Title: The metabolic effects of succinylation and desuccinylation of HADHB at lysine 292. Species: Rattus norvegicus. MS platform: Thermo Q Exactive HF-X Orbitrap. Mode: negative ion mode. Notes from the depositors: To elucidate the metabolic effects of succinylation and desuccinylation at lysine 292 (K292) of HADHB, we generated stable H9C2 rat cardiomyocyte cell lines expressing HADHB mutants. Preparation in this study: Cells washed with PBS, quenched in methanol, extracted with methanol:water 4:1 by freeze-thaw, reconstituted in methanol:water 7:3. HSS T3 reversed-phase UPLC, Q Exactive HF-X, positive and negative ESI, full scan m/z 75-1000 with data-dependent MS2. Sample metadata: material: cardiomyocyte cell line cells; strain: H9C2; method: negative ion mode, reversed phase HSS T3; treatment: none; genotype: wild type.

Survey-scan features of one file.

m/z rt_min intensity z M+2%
225.051 6.16 1.3e6 - -
179.034 6.16 9.1e5 - -
342.246 6.16 8.7e5 - -
124.039 6.16 7.7e5 - -
737.537 6.17 1.8e6 1 -
598.310 6.17 8.9e5 - -
88.003 6.17 8.5e5 - -
491.217 6.17 6.7e5 - -
307.112 6.17 6.3e5 - -
269.176 6.19 2.3e6 - -
323.149 6.19 1.6e6 - -
257.081 6.19 1.1e6 - -
238.144 6.19 1.1e6 - -
516.271 6.19 9.9e5 - -
270.207 6.19 9.2e5 - -
212.137 6.19 8.2e5 - -
412.341 6.19 7.4e5 - -
689.555 6.19 7.4e5 - -
91.020 6.19 6.8e5 - -
251.059 6.19 6.0e5 - -
604.309 6.19 5.6e5 - -
323.184 6.19 5.4e5 - -
136.862 6.19 5.3e5 - -
88.011 6.19 4.8e5 - -
149.060 6.20 5.3e6 1 -
176.143 6.20 3.3e6 - -
191.106 6.20 3.0e6 - -
400.229 6.20 2.1e6 - -
142.019 6.20 1.4e6 - -
177.040 6.20 1.2e6 - -
205.071 6.20 1.1e6 - -
351.183 6.20 1.0e6 - -
301.201 6.20 7.2e5 - -
763.522 6.20 5.7e5 - -
846.616 6.21 2.5e6 - -
210.157 6.21 8.1e5 - -
473.220 6.22 4.3e6 1 -
233.103 6.22 3.4e6 - -
293.124 6.22 2.0e6 - -
220.133 6.22 1.5e6 - -
339.218 6.22 1.0e6 - -
508.342 6.22 6.7e5 - -
114.019 6.22 5.9e5 - -
236.970 6.22 5.3e5 - -
395.243 6.24 3.5e6 1 -
526.293 6.24 2.3e6 1 -
496.269 6.24 2.0e6 - -
779.568 6.24 9.7e5 - -
277.090 6.24 7.5e5 - -
343.248 6.24 7.3e5 - -
544.265 6.24 7.0e5 - -
205.123 6.24 6.9e5 - -
219.102 6.24 6.5e5 - -
219.139 6.24 5.9e5 - -
208.061 6.25 1.3e6 - -
215.128 6.25 1.2e6 - -
601.322 6.25 8.7e5 - -
461.682 6.25 8.2e5 - -
151.039 6.25 5.4e5 - -
159.938 6.25 5.1e5 - -
409.236 6.25 4.9e5 - -
169.122 6.26 5.8e6 1 -
200.011 6.26 2.9e6 - -
301.159 6.26 2.0e6 - -
843.592 6.26 1.6e6 - -
272.168 6.26 1.3e6 - -
794.548 6.26 1.2e6 - -
202.009 6.26 1.2e6 - -
583.379 6.26 1.0e6 - -
210.076 6.26 9.0e5 - -
285.116 6.26 7.8e5 - -
431.220 6.26 7.6e5 - -
297.170 6.26 5.2e5 - -
223.170 6.26 5.0e5 - -
194.082 6.27 5.8e6 - -
467.064 6.27 1.8e6 - -
759.563 6.27 1.2e6 - -
257.121 6.27 9.1e5 - -
333.119 6.27 7.0e5 - -
858.517 6.27 6.7e5 - -
295.154 6.27 5.7e5 - -
199.097 6.27 5.5e5 - -
762.586 6.29 5.8e6 - -
763.593 6.29 4.6e6 - -
247.170 6.29 4.5e6 - -
373.044 6.29 3.4e6 - -
434.213 6.29 2.6e6 1 -
465.315 6.29 1.9e6 - -
279.092 6.29 1.7e6 - -
307.155 6.29 1.7e6 - -
224.165 6.29 1.5e6 - -
297.102 6.29 1.4e6 - -
253.075 6.29 1.4e6 - -
127.075 6.29 9.2e5 - -
291.160 6.29 7.8e5 - -
301.238 6.29 6.1e5 - -
190.948 6.29 6.0e5 - -
211.035 6.30 5.8e6 - -
309.170 6.30 5.4e6 1 -
223.133 6.30 3.2e6 - -
394.304 6.30 2.6e6 - -
776.559 6.30 2.4e6 - -
804.579 6.30 2.1e6 - -
840.576 6.30 2.1e6 - -
209.118 6.30 1.8e6 - -
431.286 6.30 1.2e6 - -
621.301 6.30 9.2e5 - -
738.515 6.30 8.4e5 - -
449.054 6.30 7.9e5 - -
745.567 6.30 5.4e5 - -
251.164 6.31 6.2e6 1 -
243.195 6.31 5.9e6 1 -
343.211 6.31 3.0e6 1 -
597.306 6.31 2.7e6 - -
269.139 6.31 1.3e6 - -
316.257 6.31 1.3e6 - -
379.317 6.31 8.4e5 - -
203.143 6.31 8.3e5 - -
356.263 6.31 7.3e5 - -
301.016 6.32 2.0e6 - -
247.097 6.32 1.9e6 - -
374.044 6.32 1.0e6 - -
762.515 6.32 9.2e5 - -
290.175 6.32 8.0e5 - -
740.523 6.32 7.9e5 - -
84.620 6.32 4.6e5 - -
375.023 6.34 2.2e6 1 -
378.242 6.34 1.8e6 - -
357.012 6.34 1.5e6 - -
172.142 6.34 7.3e5 - -
554.347 6.34 6.0e5 - -
421.368 6.34 5.9e5 - -
139.039 6.35 4.1e6 - -
764.538 6.35 3.5e6 1 -
465.168 6.35 3.2e6 1 30
429.192 6.35 2.0e6 - -
205.048 6.35 1.5e6 - -
219.102 6.35 1.5e6 - -
775.541 6.35 1.3e6 - -
826.598 6.35 8.8e5 - -
844.608 6.36 6.1e6 - -
792.572 6.36 5.2e6 - -
424.248 6.36 3.7e6 1 -
820.601 6.36 3.3e6 1 -
724.530 6.36 3.0e6 - -
193.123 6.36 1.5e6 - -
188.951 6.36 1.0e6 - -
125.096 6.36 8.6e5 - -
310.283 6.36 6.6e5 - -
150.063 6.36 6.4e5 - -
452.277 6.37 5.1e6 1 -
791.562 6.37 4.8e6 - -
437.339 6.37 3.7e6 - -
720.496 6.37 3.3e6 - -
201.148 6.37 3.0e6 - -
846.615 6.37 3.0e6 - -
804.569 6.37 2.2e6 1 -
111.080 6.37 1.5e6 - -
101.060 6.37 1.4e6 - -
468.063 6.37 9.1e5 - -
220.163 6.39 4.7e6 - -
217.143 6.39 2.5e6 - -
159.135 6.39 2.2e6 - -
697.466 6.39 2.2e6 - -
447.063 6.39 1.9e6 - -
248.080 6.39 1.6e6 - -
717.525 6.39 1.3e6 - -
590.338 6.39 1.3e6 - -
550.313 6.39 1.2e6 - -
284.194 6.39 1.1e6 - -
474.285 6.39 1.1e6 - -
333.206 6.39 9.6e5 - -
764.610 6.39 9.4e5 - -
89.020 6.39 9.2e5 - -
841.570 6.39 9.0e5 - -
702.536 6.39 7.7e5 - -
144.991 6.39 7.5e5 - -
131.070 6.39 5.8e5 - -
242.144 6.40 6.2e6 - -
480.310 6.40 4.2e6 1 -
742.541 6.40 3.9e6 - -
744.553 6.40 2.6e6 - -
179.107 6.40 2.6e6 - -
789.608 6.40 2.5e6 - -
687.547 6.40 2.2e6 1 -
208.133 6.40 2.0e6 - -
227.201 6.40 1.9e6 - -
726.543 6.40 1.8e6 - -
857.519 6.40 1.7e6 - -
435.000 6.40 1.4e6 - -
205.123 6.40 1.3e6 - -
137.891 6.40 1.3e6 - -
365.266 6.40 1.2e6 - -
130.050 6.40 1.1e6 - -
142.050 6.40 1.1e6 - -
830.593 6.40 1.1e6 - -
474.688 6.40 1.1e6 - -
171.027 6.40 9.5e5 - -
571.325 6.41 4.6e6 1 -
233.117 6.41 3.7e6 - -
766.534 6.41 3.3e6 - -
778.562 6.41 2.2e6 - -
885.550 6.41 2.0e6 - -
736.526 6.41 1.7e6 - -
315.057 6.41 1.2e6 - -
492.345 6.41 1.0e6 - -
181.122 6.41 1.0e6 - -
351.212 6.41 8.2e5 - -
118.307 6.41 7.6e5 - -
746.508 6.42 6.2e6 - -
283.191 6.42 5.4e6 - -
774.544 6.42 4.4e6 - -
466.329 6.42 3.8e6 1 -
215.164 6.42 3.6e6 - -
845.610 6.42 3.5e6 - -
242.081 6.42 3.1e6 - -
451.169 6.42 3.0e6 - -
842.596 6.42 3.0e6 - -
846.627 6.42 2.9e6 - -
716.525 6.42 2.8e6 - -
883.531 6.42 2.6e6 1 -
866.594 6.42 1.8e6 - -
794.548 6.42 1.5e6 - -
225.007 6.42 1.5e6 - -
221.153 6.42 1.4e6 - -
768.552 6.42 1.4e6 - -
255.160 6.42 1.3e6 - -
272.195 6.42 1.3e6 - -
701.528 6.42 1.1e6 - -
598.310 6.42 1.0e6 - -
89.027 6.42 9.8e5 - -
326.109 6.42 9.6e5 - -
179.034 6.42 9.0e5 - -
421.368 6.42 8.6e5 - -
152.034 6.42 8.4e5 - -
464.313 6.44 6.6e6 - -
776.560 6.44 3.5e6 - -
582.375 6.44 3.1e6 - -
353.233 6.44 2.2e6 - -
793.578 6.44 2.2e6 - -
743.539 6.44 2.0e6 - -
869.600 6.44 2.0e6 - -
453.010 6.44 1.9e6 - -
788.536 6.44 1.6e6 1 -
832.601 6.44 1.3e6 - -
762.515 6.44 1.3e6 - -
283.155 6.44 9.7e5 - -
129.037 6.44 9.4e5 - -
380.255 6.44 7.1e5 - -
311.185 6.45 4.1e6 - -
349.215 6.45 2.0e6 - -
286.210 6.45 1.8e6 - -
307.191 6.45 1.3e6 - -
253.181 6.45 1.3e6 - -
544.307 6.46 6.0e6 1 -
523.287 6.46 3.5e6 - -
178.123 6.46 3.2e6 - -
221.081 6.46 2.3e6 - -
847.618 6.46 1.7e6 - -
253.123 6.46 1.5e6 - -
235.097 6.46 8.2e5 - -
294.197 6.46 7.9e5 - -
367.358 6.46 6.7e5 - -
127.039 6.46 6.3e5 - -
379.318 6.46 5.7e5 - -
255.197 6.47 6.1e6 1 -
389.074 6.47 4.2e6 - -
165.040 6.47 3.6e6 - -
167.019 6.47 3.5e6 - -
234.148 6.47 2.4e6 - -
146.036 6.47 2.2e6 - -
425.051 6.47 2.1e6 1 52
777.562 6.47 1.7e6 - -
380.279 6.47 1.6e6 - -
391.074 6.47 1.3e6 - -
869.615 6.47 1.1e6 1 -
841.584 6.47 1.1e6 - -
806.585 6.47 9.7e5 - -
265.129 6.47 9.1e5 - -
133.013 6.47 8.2e5 - -
473.176 6.47 8.1e5 - -
341.232 6.47 7.9e5 - -
299.186 6.47 7.4e5 - -
133.065 6.47 7.4e5 - -
85.028 6.47 7.3e5 - -
157.049 6.47 5.0e5 - -
84.008 6.49 5.1e6 - -
451.266 6.49 4.8e6 - -
161.059 6.49 2.4e6 - -
474.260 6.49 1.6e6 - -
435.251 6.49 1.3e6 - -
290.175 6.49 1.1e6 - -
705.323 6.49 9.3e5 - -
225.062 6.49 8.8e5 - -
434.320 6.49 8.2e5 - -
608.316 6.49 6.7e5 - -
191.107 6.49 6.3e5 - -
311.223 6.50 5.4e6 1 -
764.540 6.50 3.8e6 - -
149.009 6.50 2.3e6 - -
309.206 6.50 1.7e6 - -
247.218 6.50 1.5e6 - -
767.535 6.50 1.4e6 - -
277.145 6.50 1.3e6 - -
233.103 6.50 1.1e6 - -
794.560 6.50 1.0e6 - -
331.136 6.50 8.9e5 - -
284.286 6.50 7.5e5 - -
858.517 6.50 7.0e5 - -
688.488 6.50 6.9e5 - -
141.009 6.50 6.7e5 - -
205.086 6.50 6.3e5 - -
327.217 6.51 3.1e6 1 -
242.212 6.51 1.9e6 - -
329.137 6.51 1.8e6 - -
408.251 6.51 1.8e6 - -
267.160 6.51 1.8e6 - -
235.169 6.51 1.7e6 - -
197.096 6.51 1.4e6 - -
295.264 6.51 1.3e6 - -
814.562 6.51 7.4e5 - -
508.342 6.51 7.3e5 - -
251.114 6.51 6.9e5 - -
283.137 6.51 6.9e5 - -
104.034 6.51 6.6e5 - -
137.034 6.51 6.4e5 - -
183.102 6.51 5.6e5 - -
287.187 6.52 1.7e6 - -
526.482 6.52 1.5e6 - -
181.159 6.52 1.5e6 - -
530.283 6.52 9.5e5 - -
197.154 6.52 9.4e5 - -
727.543 6.52 8.0e5 - -
714.501 6.52 6.9e5 - -
147.028 6.52 6.8e5 - -
313.205 6.52 6.6e5 - -
87.008 6.54 6.3e6 - -
263.165 6.54 3.9e6 1 -
528.280 6.54 2.0e6 - -
208.098 6.54 1.9e6 - -
241.144 6.54 1.9e6 - -
390.077 6.54 1.5e6 - -
253.217 6.54 1.3e6 - -
821.608 6.54 1.1e6 - -
311.296 6.54 5.5e5 - -
256.190 6.55 2.6e6 - -
413.197 6.55 2.2e6 - -
789.617 6.55 1.4e6 - -
610.245 6.55 7.0e5 - -
325.201 6.56 3.4e6 - -
404.151 6.56 1.1e6 - -
225.051 6.56 1.0e6 - -
398.264 6.56 9.9e5 - -
279.232 6.56 7.2e5 - -
103.003 6.56 6.7e5 - -
787.597 6.56 6.5e5 - -
617.272 6.57 2.8e6 1 -
257.211 6.57 2.3e6 - -
570.322 6.57 1.7e6 - -
474.286 6.57 1.6e6 - -
540.329 6.58 2.1e6 - -
721.503 6.58 1.4e6 - -
438.264 6.58 1.4e6 - -
249.185 6.58 1.2e6 - -
477.313 6.58 9.8e5 - -
466.295 6.58 8.2e5 - -
886.555 6.58 8.1e5 - -
308.098 6.58 6.4e5 - -
431.285 6.60 5.9e6 - -
351.083 6.60 3.7e6 - -
454.323 6.60 3.4e6 - -
433.282 6.60 1.8e6 - -
325.131 6.60 1.6e6 - -
207.138 6.60 1.5e6 - -
346.227 6.60 1.5e6 - -
297.207 6.60 1.3e6 - -
325.238 6.60 1.3e6 - -
98.826 6.60 1.1e6 - -
371.280 6.60 1.0e6 - -
235.133 6.61 5.6e6 - -
183.138 6.61 4.3e6 - -
270.215 6.61 2.0e6 - -
449.107 6.61 1.2e6 - -
775.541 6.62 1.7e6 - -
771.511 6.62 1.5e6 - -
229.143 6.62 1.5e6 - -
626.344 6.62 1.4e6 - -
511.301 6.62 1.3e6 - -
211.078 6.62 1.2e6 - -
125.068 6.62 1.0e6 - -
549.365 6.63 4.5e6 - -
437.269 6.63 4.0e6 - -
109.334 6.63 3.2e6 - -
351.231 6.63 2.8e6 - -
434.323 6.63 2.5e6 - -
97.187 6.63 2.2e6 - -
771.523 6.63 1.8e6 - -
534.310 6.63 1.6e6 - -
199.170 6.63 1.2e6 - -
243.009 6.63 1.2e6 - -
